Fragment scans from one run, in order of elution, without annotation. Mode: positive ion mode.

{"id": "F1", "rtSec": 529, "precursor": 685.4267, "mz_values": [92.007,149.136,173.152,266.998,283.252,475.204,537.376,538.400,621.406,643.380,666.203,682.440,683.623,685.432], "intensity_values": [0.108,0.117,0.117,0.115,0.110,0.110,0.159,0.108,0.149,0.133,0.126,0.108,0.188,1.000]}

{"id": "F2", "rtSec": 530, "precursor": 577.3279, "mz_values": [110.914,168.939,222.951,240.960,242.958,243.974,409.153,410.123,411.143,503.659,574.425,575.349,575.384,577.334], "intensity_values": [0.142,0.398,0.140,1.000,0.599,0.137,0.436,0.157,0.169,0.163,0.163,0.142,0.233,0.459]}

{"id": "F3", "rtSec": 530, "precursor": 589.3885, "mz_values": [191.114,231.099,233.076,247.180,250.102,289.137,306.162,307.198,421.203,477.264,478.276,479.286,587.417,589.397], "intensity_values": [0.103,0.332,0.147,0.163,0.218,0.246,0.376,0.103,0.180,0.229,0.156,0.121,0.295,1.000]}

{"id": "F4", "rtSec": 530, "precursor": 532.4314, "mz_values": [105.000,108.090,115.078,143.015,144.019,144.953,161.027,284.201,307.151,404.115,487.342,491.327,529.370,530.366], "intensity_values": [0.120,0.088,0.073,1.000,0.118,0.082,0.074,0.070,0.071,0.073,0.090,0.096,0.144,0.079]}

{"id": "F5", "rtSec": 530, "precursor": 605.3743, "mz_values": [257.133,282.814,343.138,410.824,435.355,447.282,505.327,517.356,537.127,537.392,538.405,602.440,603.409,603.555], "intensity_values": [0.205,0.168,0.176,0.254,0.164,0.168,0.152,0.160,0.180,1.000,0.738,0.168,0.447,0.164]}

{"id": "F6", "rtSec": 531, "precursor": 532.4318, "mz_values": [105.001,115.021,135.029,140.122,143.015,144.021,145.014,161.026,163.152,175.153,260.125,529.469,530.373,530.418], "intensity_values": [0.440,0.258,0.214,0.130,1.000,0.219,0.123,0.260,0.147,0.130,0.130,0.130,0.229,0.174]}

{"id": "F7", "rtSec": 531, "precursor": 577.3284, "mz_values": [168.939,196.185,206.987,222.952,225.953,232.112,240.962,242.956,409.143,410.149,430.301,447.252,561.419,577.324], "intensity_values": [0.482,0.212,0.188,0.192,0.229,0.200,1.000,0.531,0.621,0.245,0.241,0.192,0.229,0.331]}

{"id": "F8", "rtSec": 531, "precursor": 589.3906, "mz_values": [220.165,233.070,247.177,250.098,272.178,289.136,306.161,365.143,421.216,477.273,478.264,533.335,587.417,589.394], "intensity_values": [0.160,0.324,0.197,0.239,0.199,0.314,0.479,0.152,0.192,0.292,0.152,0.414,0.279,1.000]}

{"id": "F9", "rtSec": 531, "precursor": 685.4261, "mz_values": [149.056,157.105,181.094,332.177,439.203,484.245,537.394,538.388,574.443,591.106,621.408,682.437,682.780,683.480], "intensity_values": [0.410,0.516,0.547,0.505,0.431,0.484,1.000,0.516,0.442,0.453,0.484,0.474,0.526,0.800]}

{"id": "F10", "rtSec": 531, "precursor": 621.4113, "mz_values": [222.947,240.959,242.957,409.143,410.151,411.138,499.247,537.391,561.348,577.328,578.335,579.332,619.428,621.419], "intensity_values": [0.266,1.000,0.563,0.506,0.220,0.335,0.117,0.141,0.115,0.303,0.337,0.345,0.155,0.633]}

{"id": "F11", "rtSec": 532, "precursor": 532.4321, "mz_values": [89.004,105.002,115.023,130.877,141.997,143.018,145.021,161.029,179.034,257.133,273.191,329.225,487.319,514.762], "intensity_values": [0.113,0.280,0.316,0.120,0.113,1.000,0.145,0.321,0.113,0.120,0.202,0.116,0.113,0.116]}

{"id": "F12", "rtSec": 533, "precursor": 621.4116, "mz_values": [108.080,170.939,224.943,240.959,241.956,242.957,409.145,577.325,578.344,579.331,580.339,619.388,619.445,621.420], "intensity_values": [0.123,0.172,0.132,0.560,0.130,0.502,0.192,0.334,0.170,0.404,0.230,0.138,0.136,1.000]}

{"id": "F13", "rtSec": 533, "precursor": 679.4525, "mz_values": [163.078,185.116,207.065,211.129,308.335,347.161,375.161,437.070,455.196,501.308,624.390,665.135,677.460,679.461], "intensity_values": [0.120,0.130,0.135,0.112,0.117,0.112,0.142,0.102,0.140,0.137,0.112,0.115,0.160,1.000]}

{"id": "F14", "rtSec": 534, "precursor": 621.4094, "mz_values": [168.939,170.937,240.959,242.958,340.361,409.142,410.155,411.147,577.327,577.385,579.331,606.167,619.384,621.412], "intensity_values": [0.239,0.295,0.583,0.610,0.188,0.278,0.176,0.353,0.413,0.153,0.309,0.174,0.271,1.000]}

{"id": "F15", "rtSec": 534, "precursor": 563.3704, "mz_values": [107.099,177.169,189.124,189.159,243.120,277.195,305.158,349.244,354.111,453.719,485.450,535.830,561.383,563.375], "intensity_values": [0.131,0.096,0.093,0.126,0.134,0.113,0.121,0.098,0.101,0.111,0.146,0.118,0.305,1.000]}

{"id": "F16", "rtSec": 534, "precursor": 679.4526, "mz_values": [121.103,153.060,161.106,163.080,163.111,181.082,209.089,292.072,567.321,621.401,659.162,677.404,677.454,679.455], "intensity_values": [0.131,0.137,0.141,0.134,0.150,0.137,0.166,0.141,0.227,0.131,0.198,0.198,0.166,1.000]}

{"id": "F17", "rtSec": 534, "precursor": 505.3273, "mz_values": [121.054,125.097,155.138,174.119,230.100,313.193,371.204,371.242,424.129,468.355,502.391,503.308,503.364,505.331], "intensity_values": [0.137,0.137,0.161,0.161,0.134,0.137,0.161,0.134,0.151,0.157,0.144,0.274,0.191,1.000]}

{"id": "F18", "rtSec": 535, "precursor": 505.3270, "mz_values": [136.013,148.080,150.090,177.156,251.174,261.128,263.303,282.275,312.156,331.180,449.283,467.337,502.391,503.338], "intensity_values": [0.672,0.689,0.845,0.862,0.689,0.707,0.758,0.741,0.741,0.862,0.741,0.655,0.672,1.000]}

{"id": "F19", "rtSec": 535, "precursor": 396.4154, "mz_values": [84.028,130.163,151.143,171.112,186.177,204.173,224.239,255.138,282.215,284.295,338.207,370.319,379.312,396.416], "intensity_values": [0.285,0.270,0.228,0.197,0.197,0.218,0.233,0.212,0.197,0.223,0.207,0.212,0.244,1.000]}

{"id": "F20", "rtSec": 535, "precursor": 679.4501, "mz_values": [152.084,199.157,253.089,331.216,332.191,335.282,437.186,462.658,523.491,623.384,623.402,676.467,677.449,679.459], "intensity_values": [0.140,0.199,0.179,0.189,0.160,0.166,0.160,0.137,0.137,0.156,0.205,0.140,0.309,1.000]}

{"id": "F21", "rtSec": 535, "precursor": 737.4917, "mz_values": [73.078,122.097,143.019,208.123,211.166,222.145,223.113,224.152,226.144,417.268,471.354,672.433,735.479,737.498], "intensity_values": [0.212,0.232,0.217,0.340,0.261,0.251,0.241,0.246,0.232,0.246,0.374,0.281,0.641,1.000]}

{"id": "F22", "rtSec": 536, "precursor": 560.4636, "mz_values": [123.115,135.119,138.846,163.142,200.138,287.279,307.193,347.249,487.210,505.291,518.249,526.364,557.478,558.315], "intensity_values": [0.600,0.733,0.813,0.507,0.586,0.867,0.507,0.626,0.667,0.680,0.586,0.693,1.000,0.667]}

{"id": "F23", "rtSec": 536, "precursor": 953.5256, "mz_values": [107.045,149.064,163.110,215.138,287.158,415.182,416.175,471.236,537.378,537.406,563.225,564.232,619.288,620.279], "intensity_values": [0.314,0.426,0.803,0.287,0.330,0.319,0.410,0.383,0.356,0.473,1.000,0.495,0.447,0.489]}

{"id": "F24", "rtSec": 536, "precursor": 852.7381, "mz_values": [116.079,143.016,161.021,186.125,329.219,330.218,337.103,361.176,399.006,430.096,525.410,601.487,808.004,833.238], "intensity_values": [0.222,1.000,0.302,0.283,0.245,0.250,0.231,0.217,0.231,0.264,0.212,0.212,0.264,0.283]}

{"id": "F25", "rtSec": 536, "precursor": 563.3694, "mz_values": [106.000,114.089,151.143,193.155,263.168,326.013,362.733,389.262,427.333,516.311,525.410,559.680,561.382,563.375], "intensity_values": [0.106,0.120,0.104,0.118,0.111,0.108,0.101,0.096,0.125,0.096,0.104,0.153,0.148,1.000]}

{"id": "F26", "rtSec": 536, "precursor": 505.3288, "mz_values": [98.963,117.070,242.162,243.150,261.237,261.949,331.180,370.242,412.096,432.148,502.359,503.301,503.414,505.334], "intensity_values": [0.191,0.199,0.162,0.216,0.191,0.187,0.166,0.183,0.178,0.191,0.174,0.228,0.199,1.000]}

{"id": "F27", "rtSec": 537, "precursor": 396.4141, "mz_values": [117.055,130.153,196.118,205.156,211.141,224.147,235.112,257.203,284.298,297.204,340.356,357.174,379.282,394.300], "intensity_values": [0.311,0.434,0.320,0.434,0.394,0.377,0.352,0.484,0.820,0.328,1.000,0.320,0.328,0.328]}

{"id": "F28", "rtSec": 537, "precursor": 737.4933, "mz_values": [164.147,307.308,423.769,438.423,453.211,537.386,563.538,645.377,733.531,734.844,735.144,735.411,735.486,737.496], "intensity_values": [0.155,0.125,0.142,0.145,0.149,0.145,0.152,0.142,0.238,0.139,0.168,0.129,0.198,1.000]}

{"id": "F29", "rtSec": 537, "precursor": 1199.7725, "mz_values": [219.177,415.193,473.249,519.210,537.396,538.402,563.243,580.273,619.280,825.443,902.631,922.595,1164.818,1199.769], "intensity_values": [0.288,0.322,0.432,0.381,0.491,0.576,0.288,0.331,0.297,0.373,0.407,0.288,0.373,1.000]}

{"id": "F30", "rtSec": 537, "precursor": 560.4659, "mz_values": [109.100,146.094,171.118,203.125,245.098,274.158,324.753,337.107,340.815,473.336,482.241,502.416,541.494,558.470], "intensity_values": [1.000,0.865,0.763,0.746,0.779,0.678,0.712,0.763,0.865,0.729,0.796,0.712,0.779,1.000]}

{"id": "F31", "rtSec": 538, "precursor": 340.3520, "mz_values": [97.102,102.093,107.074,114.095,125.098,185.115,186.093,200.107,238.121,240.144,256.272,268.157,271.148,340.354], "intensity_values": [0.225,0.220,0.225,0.239,0.211,0.234,0.248,0.193,0.225,0.193,0.183,0.216,0.206,1.000]}

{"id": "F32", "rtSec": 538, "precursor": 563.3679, "mz_values": [215.130,241.193,276.122,381.292,403.239,462.675,519.178,520.367,522.403,525.341,525.395,561.268,561.374,561.402], "intensity_values": [0.353,0.250,0.269,0.282,0.289,0.250,0.353,0.308,0.231,0.308,0.327,0.295,0.487,1.000]}

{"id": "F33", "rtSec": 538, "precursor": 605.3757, "mz_values": [224.128,229.201,238.109,323.342,349.218,384.146,492.099,537.397,538.387,538.396,540.416,566.381,602.391,603.411], "intensity_values": [0.186,0.261,0.226,0.201,0.226,0.176,0.266,1.000,0.327,0.528,0.221,0.292,0.201,0.372]}

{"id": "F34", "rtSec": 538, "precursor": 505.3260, "mz_values": [117.070,161.129,162.142,171.063,241.169,262.139,266.137,270.136,363.730,403.183,442.839,459.260,465.314,505.329], "intensity_values": [0.112,0.109,0.109,0.102,0.099,0.109,0.107,0.099,0.122,0.107,0.115,0.104,0.099,1.000]}

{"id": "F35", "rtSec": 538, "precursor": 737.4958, "mz_values": [108.082,116.077,158.968,219.059,222.136,224.143,285.013,322.155,579.372,607.335,734.472,735.493,735.950,737.492], "intensity_values": [0.238,0.276,0.254,0.238,0.260,0.270,0.249,0.254,0.249,0.286,0.330,0.470,0.324,1.000]}

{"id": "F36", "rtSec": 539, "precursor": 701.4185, "mz_values": [135.091,228.152,367.132,446.272,582.341,583.360,630.232,645.370,690.331,698.480,698.897,698.995,699.434,699.479], "intensity_values": [0.211,0.417,0.161,0.189,0.189,0.168,0.175,1.000,0.172,0.270,0.161,0.470,0.158,0.305]}

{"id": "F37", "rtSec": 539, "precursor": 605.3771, "mz_values": [133.098,135.117,176.150,186.101,221.082,230.124,359.167,374.178,413.329,537.390,538.400,539.378,565.444,603.398], "intensity_values": [0.088,0.116,0.088,0.092,0.088,0.094,0.079,0.081,0.088,1.000,0.529,0.122,0.086,0.187]}

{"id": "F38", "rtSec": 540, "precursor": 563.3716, "mz_values": [129.150,234.081,258.148,346.945,503.275,523.395,559.265,560.372,560.419,561.320,561.358,561.408,561.503,563.379], "intensity_values": [0.134,0.131,0.162,0.210,0.122,0.183,0.113,0.113,0.131,0.180,0.201,0.146,0.152,1.000]}

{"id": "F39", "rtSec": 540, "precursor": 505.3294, "mz_values": [52.993,130.002,172.114,255.803,300.269,329.931,410.135,429.265,437.228,445.372,475.577,503.282,503.314,505.337], "intensity_values": [0.141,0.141,0.145,0.187,0.158,0.154,0.174,0.174,0.228,0.158,0.162,0.203,0.336,1.000]}

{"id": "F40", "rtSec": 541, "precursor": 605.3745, "mz_values": [233.110,265.963,291.208,335.098,369.208,431.431,518.813,537.388,538.390,539.389,561.419,602.862,603.395,603.424], "intensity_values": [0.104,0.166,0.136,0.102,0.119,0.098,0.110,1.000,0.316,0.146,0.106,0.098,0.170,0.100]}

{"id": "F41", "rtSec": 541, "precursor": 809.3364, "mz_values": [140.884,158.962,226.950,227.948,265.951,279.089,291.130,302.202,359.229,409.243,537.392,538.396,718.968,805.417], "intensity_values": [0.258,0.609,1.000,0.197,0.210,0.240,0.202,0.206,0.215,0.245,0.566,0.219,0.271,0.210]}

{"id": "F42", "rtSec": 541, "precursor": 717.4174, "mz_values": [95.083,141.019,215.161,226.958,237.090,473.975,497.277,498.280,632.916,659.405,674.393,697.254,714.487,717.427], "intensity_values": [0.377,0.397,0.370,0.418,0.404,0.356,0.925,1.000,0.431,0.370,0.514,0.404,0.377,0.692]}

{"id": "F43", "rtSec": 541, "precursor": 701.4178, "mz_values": [188.076,209.073,213.151,226.950,508.663,537.394,646.355,678.923,682.413,691.919,698.482,698.965,699.471,701.420], "intensity_values": [0.341,0.348,0.341,0.548,0.393,0.437,0.496,0.489,0.400,0.348,1.000,0.407,0.763,0.474]}

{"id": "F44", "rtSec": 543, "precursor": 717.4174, "mz_values": [128.066,129.990,137.102,149.113,151.110,193.159,200.997,226.951,342.197,441.211,497.272,617.371,714.443,714.528], "intensity_values": [0.214,0.233,0.214,0.214,0.219,0.257,0.238,0.324,0.219,0.310,1.000,0.286,0.219,0.295]}

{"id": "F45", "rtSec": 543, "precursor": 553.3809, "mz_values": [158.963,177.089,214.115,263.199,298.358,312.170,313.085,313.179,314.182,315.180,541.679,550.621,551.627,551.643], "intensity_values": [0.061,0.063,0.075,0.201,0.061,0.119,0.062,1.000,0.186,0.092,0.061,0.092,0.077,0.063]}

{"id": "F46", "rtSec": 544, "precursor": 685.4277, "mz_values": [107.082,111.121,171.102,207.030,239.093,245.172,441.240,482.831,674.380,681.464,682.233,682.481,683.429,685.437], "intensity_values": [0.034,0.039,0.037,0.033,0.033,0.032,0.032,0.032,0.033,0.042,0.047,0.034,0.051,1.000]}

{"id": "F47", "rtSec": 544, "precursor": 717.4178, "mz_values": [151.114,158.960,175.135,226.955,265.141,313.976,346.734,441.210,497.277,498.281,512.984,608.407,609.730,714.926], "intensity_values": [0.218,0.325,0.205,0.359,0.201,0.231,0.256,0.333,1.000,0.479,0.239,0.244,0.312,0.222]}

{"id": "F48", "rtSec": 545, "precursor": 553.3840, "mz_values": [185.132,263.193,264.201,296.689,298.052,312.171,313.180,314.183,315.185,551.351,551.628,553.390], "intensity_values": [0.027,0.079,0.048,0.022,0.020,0.086,1.000,0.266,0.081,0.032,0.037,0.230]}

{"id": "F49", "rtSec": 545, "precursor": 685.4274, "mz_values": [158.092,197.976,299.056,313.184,360.730,410.945,440.209,441.215,526.674,553.397,597.359,662.375,683.600,685.434], "intensity_values": [0.027,0.024,0.025,0.058,0.022,0.021,0.026,0.050,0.021,0.043,0.023,0.021,0.030,1.000]}

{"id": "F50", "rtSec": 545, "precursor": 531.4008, "mz_values": [105.000,106.006,106.994,115.023,133.031,142.976,143.014,144.016,145.013,159.024,184.984,221.188,495.713,529.404], "intensity_values": [1.000,0.104,0.116,0.222,0.106,0.112,0.509,0.110,0.122,0.108,0.101,0.118,0.106,0.145]}

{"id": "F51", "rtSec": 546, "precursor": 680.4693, "mz_values": [327.073,383.134,384.146,439.204,440.205,495.264,496.265,551.327,552.324,607.389,608.391,663.451,678.445,680.462], "intensity_values": [0.173,0.263,0.134,0.677,0.165,1.000,0.375,0.685,0.291,0.249,0.226,0.136,0.141,0.174]}

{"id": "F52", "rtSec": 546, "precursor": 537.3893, "mz_values": [132.992,150.171,208.114,210.103,262.745,265.962,369.208,396.046,397.239,408.894,415.810,497.381,513.295,537.394], "intensity_values": [0.031,0.033,0.033,0.031,0.035,0.030,0.041,0.032,0.032,0.031,0.030,0.034,0.035,1.000]}

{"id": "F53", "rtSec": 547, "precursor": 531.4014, "mz_values": [104.914,105.002,106.996,111.115,123.014,123.076,133.029,143.018,158.964,218.115,311.116,346.134,366.274,491.334], "intensity_values": [0.077,1.000,0.120,0.093,0.119,0.085,0.075,0.162,0.143,0.075,0.077,0.075,0.080,0.125]}

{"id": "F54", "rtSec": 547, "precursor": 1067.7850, "mz_values": [234.877,263.202,313.179,314.182,315.172,316.181,533.411,537.390,538.390,553.389,554.391,555.389,867.727,975.432], "intensity_values": [0.047,0.060,0.403,0.041,0.063,0.053,0.047,0.185,0.045,1.000,0.415,0.055,0.040,0.037]}

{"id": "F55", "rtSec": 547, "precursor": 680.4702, "mz_values": [363.177,383.139,439.201,440.207,495.266,496.267,551.332,552.336,553.334,607.390,608.387,609.411,663.453,680.474], "intensity_values": [0.158,0.323,0.663,0.203,1.000,0.350,0.737,0.340,0.162,0.311,0.394,0.186,0.230,0.183]}

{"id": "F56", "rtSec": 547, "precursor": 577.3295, "mz_values": [105.001,107.095,168.938,222.945,224.948,240.962,241.970,242.952,303.187,409.144,411.162,411.173,435.178,550.662], "intensity_values": [0.714,0.317,0.484,0.435,0.304,1.000,0.323,0.696,0.335,0.528,0.391,0.335,0.329,0.335]}

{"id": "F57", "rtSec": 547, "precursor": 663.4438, "mz_values": [131.164,313.185,327.076,383.143,439.203,440.203,440.213,495.263,496.268,551.326,552.335,608.386,626.845,661.457], "intensity_values": [0.233,0.254,0.233,0.419,0.733,0.271,0.441,1.000,0.259,0.598,0.263,0.394,0.271,0.453]}

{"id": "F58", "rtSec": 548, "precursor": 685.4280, "mz_values": [151.155,158.967,219.224,226.959,313.190,381.055,439.205,440.209,496.267,497.277,553.334,621.374,683.412,685.434], "intensity_values": [0.014,0.014,0.016,0.016,0.016,0.014,0.019,0.024,0.028,0.015,0.019,0.016,0.032,1.000]}

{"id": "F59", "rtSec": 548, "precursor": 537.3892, "mz_values": [121.985,130.022,169.106,217.104,228.169,238.155,285.824,315.201,318.790,349.672,465.234,513.597,522.503,537.394], "intensity_values": [0.046,0.040,0.044,0.045,0.042,0.043,0.049,0.045,0.042,0.042,0.049,0.041,0.048,1.000]}

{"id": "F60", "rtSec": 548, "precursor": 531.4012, "mz_values": [46.953,46.973,105.001,106.005,106.034,112.120,115.024,117.089,119.016,136.123,143.015,345.198,363.275,428.198], "intensity_values": [0.087,0.109,1.000,0.098,0.089,0.096,0.143,0.103,0.098,0.089,0.241,0.089,0.102,0.096]}

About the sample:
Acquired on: maXis
Extract: methanol
Run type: standard
Dose: 10 µM
Study: NIH Pharmacologically Active Library
